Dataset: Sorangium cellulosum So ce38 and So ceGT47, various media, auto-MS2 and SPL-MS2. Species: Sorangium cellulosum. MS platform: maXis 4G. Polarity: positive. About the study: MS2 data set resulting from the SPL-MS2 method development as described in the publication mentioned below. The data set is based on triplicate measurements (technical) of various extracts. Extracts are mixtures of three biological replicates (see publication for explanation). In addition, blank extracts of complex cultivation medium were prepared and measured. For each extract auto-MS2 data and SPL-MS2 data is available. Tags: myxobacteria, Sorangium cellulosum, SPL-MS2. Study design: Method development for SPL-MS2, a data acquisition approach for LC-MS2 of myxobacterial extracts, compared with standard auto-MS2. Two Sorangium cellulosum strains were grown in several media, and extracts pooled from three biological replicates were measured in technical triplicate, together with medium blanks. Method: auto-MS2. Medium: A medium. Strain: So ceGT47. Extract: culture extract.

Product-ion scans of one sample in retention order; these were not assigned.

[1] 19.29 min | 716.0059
# Peak m/z | Intensity
287.2730 | 37
304.2998 | 291
305.3031 | 91
348.3256 | 196
349.3298 | 57
556.5446 | 498
557.5480 | 198
558.5523 | 36
574.5550 | 999
575.5583 | 420
576.5613 | 103
577.5583 | 30
654.5193 | 72
697.5631 | 72

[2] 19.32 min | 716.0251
# Peak m/z | Intensity
287.2743 | 55
294.2782 | 43
304.3002 | 372
305.3024 | 110
348.3261 | 243
349.3278 | 56
556.5437 | 592
557.5486 | 234
558.5520 | 44
574.5548 | 999
575.5584 | 398
576.5599 | 74
654.5209 | 51
697.5631 | 82

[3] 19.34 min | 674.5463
# Peak m/z | Intensity
269.2801 | 211
335.2184 | 218
377.2629 | 221
383.2557 | 271
534.5041 | 264
535.5071 | 621
536.5180 | 214
551.3237 | 257
563.3905 | 211
564.3909 | 257
663.4498 | 182
671.4842 | 999
672.4903 | 710

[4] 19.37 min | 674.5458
# Peak m/z | Intensity
269.2825 | 354
383.2566 | 583
530.4629 | 372
533.4946 | 546
535.5081 | 329
551.3287 | 354
631.5032 | 689
663.4547 | 602
671.4821 | 900
672.4837 | 999

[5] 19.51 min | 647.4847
# Peak m/z | Intensity
233.2258 | 34
261.2217 | 57
335.2179 | 67
335.2565 | 75
337.2724 | 98
339.2861 | 37
505.4618 | 135
506.4646 | 60
509.4928 | 93
597.4855 | 72
605.4883 | 38
615.4921 | 48
645.4686 | 90
647.4841 | 999

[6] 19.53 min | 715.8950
# Peak m/z | Intensity
262.2527 | 105
304.3003 | 402
305.3039 | 62
339.2881 | 64
348.3254 | 221
349.3278 | 66
556.5435 | 478
557.5477 | 233
574.5549 | 999
575.5034 | 62
575.5589 | 479
576.5607 | 134
636.5343 | 92
697.5658 | 62

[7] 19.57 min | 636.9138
# Peak m/z | Intensity
211.2431 | 63
241.2510 | 57
269.2841 | 999
270.2870 | 226
285.2787 | 305
337.2734 | 134
338.2762 | 61
365.2427 | 119
383.2544 | 141
384.2577 | 65
495.5110 | 129
593.4895 | 588
594.4914 | 216
600.5049 | 57

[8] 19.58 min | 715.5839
# Peak m/z | Intensity
250.2523 | 106
262.2529 | 710
263.2561 | 172
280.2644 | 99
304.2998 | 346
348.3249 | 252
516.4757 | 234
517.4794 | 127
534.4882 | 155
556.5434 | 535
557.5467 | 275
574.5532 | 999
575.5583 | 342
696.5394 | 95

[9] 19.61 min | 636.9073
# Peak m/z | Intensity
211.2416 | 89
241.2539 | 68
267.2681 | 52
269.2834 | 999
270.2870 | 251
285.2785 | 375
286.2822 | 113
337.2750 | 67
365.2440 | 84
383.2537 | 179
384.2603 | 55
495.5123 | 74
593.4896 | 621
594.4918 | 192

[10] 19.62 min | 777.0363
# Peak m/z | Intensity
223.0640 | 223
266.9996 | 115
281.0510 | 322
299.0617 | 104
341.0164 | 290
342.0174 | 140
355.0694 | 999
356.0690 | 307
357.0667 | 165
371.1000 | 345
372.1004 | 128
429.0878 | 206
430.0877 | 132
445.1185 | 151

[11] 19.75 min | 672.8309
# Peak m/z | Intensity
163.1481 | 52
251.2391 | 44
277.2131 | 42
306.2799 | 50
313.2712 | 48
383.2552 | 44
531.4749 | 999
532.4788 | 499
533.4820 | 72
631.5007 | 54
636.5300 | 61
637.5338 | 41

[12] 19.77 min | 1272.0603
# Peak m/z | Intensity
269.2828 | 72
270.2865 | 34
285.2780 | 40
383.2542 | 32
593.4879 | 303
594.4919 | 124
595.4960 | 59
613.4764 | 29
636.5316 | 999
637.5345 | 490
638.5370 | 133
639.5355 | 33
645.4630 | 31
647.4830 | 38

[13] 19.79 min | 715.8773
# Peak m/z | Intensity
304.2987 | 497
305.3041 | 110
348.3249 | 306
349.3274 | 68
556.5427 | 449
557.5477 | 238
558.5490 | 64
574.5535 | 999
575.5579 | 416
576.5614 | 114
636.5339 | 99
637.5338 | 53
654.5209 | 52
697.5630 | 68

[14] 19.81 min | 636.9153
# Peak m/z | Intensity
211.2415 | 70
241.2523 | 82
269.2837 | 999
270.2868 | 235
285.2778 | 287
286.2819 | 92
365.2455 | 122
383.2535 | 168
384.2582 | 62
495.5117 | 100
496.5128 | 40
593.4890 | 543
594.4919 | 230
595.4966 | 45

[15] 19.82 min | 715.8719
# Peak m/z | Intensity
294.2794 | 51
304.2994 | 414
305.3026 | 118
348.3248 | 210
349.3264 | 49
556.5444 | 544
557.5477 | 171
558.5507 | 96
574.5538 | 999
575.5031 | 58
575.5579 | 381
576.5604 | 85
654.5219 | 113
697.5634 | 51

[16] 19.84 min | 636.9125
# Peak m/z | Intensity
173.0194 | 52
211.2422 | 101
269.2835 | 999
270.2870 | 244
285.2785 | 335
286.2819 | 67
365.2430 | 104
383.2539 | 182
384.2574 | 69
493.4588 | 58
495.5128 | 88
593.4894 | 644
594.4919 | 209
595.4959 | 75

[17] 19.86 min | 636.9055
# Peak m/z | Intensity
180.0419 | 51
211.2417 | 101
241.2523 | 86
269.2838 | 999
270.2876 | 193
285.2794 | 337
286.2808 | 70
365.2448 | 93
383.2552 | 317
384.2581 | 58
495.5111 | 83
593.4899 | 681
594.4933 | 295
595.4951 | 66

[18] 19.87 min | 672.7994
# Peak m/z | Intensity
227.1275 | 76
228.1348 | 44
269.2834 | 44
277.2157 | 44
278.2482 | 44
279.2675 | 44
285.2792 | 56
306.2783 | 43
351.2495 | 49
511.3992 | 39
531.4762 | 999
532.4790 | 366
533.4841 | 99
593.4899 | 53

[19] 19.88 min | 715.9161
# Peak m/z | Intensity
287.2733 | 40
304.2989 | 288
305.3026 | 118
348.3253 | 184
349.3283 | 76
531.4764 | 57
556.5438 | 435
557.5481 | 168
558.5508 | 56
574.5540 | 999
575.5566 | 331
576.5615 | 88
697.5646 | 64
712.5425 | 59

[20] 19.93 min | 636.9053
# Peak m/z | Intensity
211.2410 | 101
269.2835 | 999
270.2871 | 254
285.2788 | 278
286.2839 | 62
365.2441 | 134
383.2558 | 306
384.2567 | 67
493.4603 | 113
494.4636 | 90
495.5117 | 113
593.4888 | 672
594.4928 | 333
595.4968 | 101

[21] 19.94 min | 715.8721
# Peak m/z | Intensity
269.2828 | 59
287.2717 | 58
304.2993 | 352
305.3033 | 95
348.3251 | 221
556.5438 | 612
557.5468 | 267
558.5504 | 56
572.5021 | 50
574.5546 | 999
575.5575 | 399
576.5627 | 65
655.5240 | 51
697.5629 | 54

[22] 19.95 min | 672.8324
# Peak m/z | Intensity
263.2361 | 50
278.2472 | 69
279.2686 | 50
306.2771 | 40
338.2746 | 38
355.2844 | 39
395.2522 | 56
531.4756 | 999
532.4802 | 408
533.4828 | 89
556.5431 | 36
574.5560 | 83

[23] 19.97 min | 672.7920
# Peak m/z | Intensity
278.2471 | 61
279.2682 | 66
337.2732 | 107
341.3007 | 49
355.2826 | 63
531.4758 | 999
532.4783 | 373
533.4838 | 79
534.4837 | 40
636.5325 | 163
637.5339 | 75
669.4620 | 50

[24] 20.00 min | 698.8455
# Peak m/z | Intensity
302.2853 | 40
304.2603 | 37
319.2718 | 35
395.2572 | 50
538.4983 | 44
556.5051 | 71
557.4911 | 999
558.4942 | 339
559.5048 | 82
636.5317 | 106
637.5302 | 37

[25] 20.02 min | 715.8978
# Peak m/z | Intensity
287.2738 | 67
304.2989 | 309
305.3018 | 96
348.3255 | 207
349.3286 | 58
556.5424 | 507
557.5454 | 220
558.5494 | 61
572.5040 | 52
574.5537 | 999
575.5588 | 323
576.5603 | 82
636.5308 | 100
697.5624 | 64

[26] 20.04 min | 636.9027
# Peak m/z | Intensity
211.2426 | 111
241.2521 | 62
269.2833 | 999
270.2865 | 237
285.2781 | 422
365.2443 | 64
383.2547 | 195
493.4604 | 94
494.4646 | 87
495.5118 | 74
496.5135 | 89
593.4885 | 551
594.4915 | 202
595.4927 | 52

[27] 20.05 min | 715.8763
# Peak m/z | Intensity
304.2998 | 435
305.3035 | 91
348.3248 | 258
556.5429 | 551
557.5466 | 288
558.5518 | 53
572.5029 | 66
574.5544 | 999
575.5571 | 437
576.5603 | 54
577.5557 | 53
654.5215 | 62
655.5204 | 50
697.5632 | 67

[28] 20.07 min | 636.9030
# Peak m/z | Intensity
211.2411 | 86
241.2514 | 73
269.2838 | 999
270.2871 | 258
285.2777 | 235
286.2812 | 107
365.2436 | 131
383.2538 | 262
384.2536 | 57
493.4586 | 121
495.5120 | 127
593.4891 | 748
594.4907 | 238
595.4951 | 56

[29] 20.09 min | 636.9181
# Peak m/z | Intensity
211.2410 | 55
241.2510 | 91
269.2838 | 999
270.2862 | 175
285.2780 | 277
286.2826 | 65
365.2430 | 135
383.2548 | 205
384.2571 | 65
493.4590 | 97
494.4596 | 60
495.5113 | 98
593.4890 | 471
594.4918 | 209

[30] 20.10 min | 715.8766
# Peak m/z | Intensity
304.3001 | 352
305.3050 | 42
348.3243 | 229
349.3304 | 76
556.5438 | 508
557.5475 | 187
558.5480 | 43
572.4995 | 54
574.5547 | 999
575.5570 | 474
576.5600 | 42
577.5573 | 53
654.5206 | 67
697.5630 | 76

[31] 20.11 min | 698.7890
# Peak m/z | Intensity
279.2654 | 63
304.2619 | 103
304.2964 | 43
538.4958 | 49
542.5276 | 54
556.5069 | 88
556.5446 | 41
557.4918 | 999
558.4952 | 534
559.5048 | 144
560.5039 | 47
560.5396 | 51
561.5259 | 49
574.5587 | 49

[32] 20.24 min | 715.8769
# Peak m/z | Intensity
287.2724 | 49
304.2995 | 381
305.3034 | 51
348.3251 | 212
349.3287 | 49
556.5432 | 467
557.5467 | 234
558.5504 | 57
574.5537 | 999
575.5576 | 369
576.5605 | 93
636.5294 | 57
654.5215 | 69
697.5632 | 59

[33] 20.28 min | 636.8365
# Peak m/z | Intensity
180.0420 | 56
211.2429 | 75
241.2524 | 58
269.2836 | 999
270.2859 | 271
285.2781 | 280
286.2804 | 80
365.2453 | 119
383.2534 | 171
384.2599 | 81
493.4623 | 90
495.5129 | 71
593.4880 | 519
594.4915 | 216

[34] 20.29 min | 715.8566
# Peak m/z | Intensity
304.2989 | 437
305.3037 | 56
348.3254 | 275
349.3300 | 77
556.5432 | 615
557.5453 | 321
558.5495 | 88
572.5012 | 58
572.5349 | 55
574.5543 | 999
575.5570 | 505
576.5614 | 132
654.5185 | 86
697.5609 | 93

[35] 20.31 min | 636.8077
# Peak m/z | Intensity
211.2418 | 114
269.2839 | 999
270.2869 | 184
285.2778 | 333
286.2823 | 82
351.2508 | 91
365.2462 | 80
383.2551 | 217
493.4593 | 83
495.5113 | 81
593.4898 | 522
594.4910 | 147
595.4939 | 65
616.5001 | 73

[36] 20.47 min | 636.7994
# Peak m/z | Intensity
211.2415 | 56
241.2511 | 52
267.2654 | 51
269.2834 | 999
270.2886 | 246
283.2620 | 62
285.2782 | 391
286.2812 | 106
365.2444 | 157
383.2549 | 213
384.2596 | 69
593.4883 | 572
594.4916 | 281
595.4937 | 83

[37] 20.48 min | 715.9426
# Peak m/z | Intensity
287.2707 | 89
304.2993 | 394
305.3017 | 165
348.3256 | 338
349.3298 | 82
556.5438 | 562
557.5460 | 229
572.5005 | 64
573.4894 | 78
574.5548 | 999
575.5565 | 430
576.5608 | 97
654.5217 | 59
697.5630 | 90

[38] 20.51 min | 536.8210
# Peak m/z | Intensity
221.0840 | 112
223.0650 | 109
281.0508 | 999
282.0503 | 388
283.0480 | 118
297.0814 | 94
299.0613 | 250
300.0622 | 76
326.9653 | 308
341.0169 | 196
415.0356 | 421
416.0354 | 200
417.0356 | 110
534.4575 | 113

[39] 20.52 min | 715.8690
# Peak m/z | Intensity
304.3003 | 361
305.3008 | 129
348.3247 | 366
349.3285 | 95
556.5433 | 484
557.5469 | 237
558.5479 | 61
572.5009 | 55
574.5542 | 999
575.5573 | 386
576.5610 | 106
654.5225 | 54
697.5602 | 83
698.5668 | 64
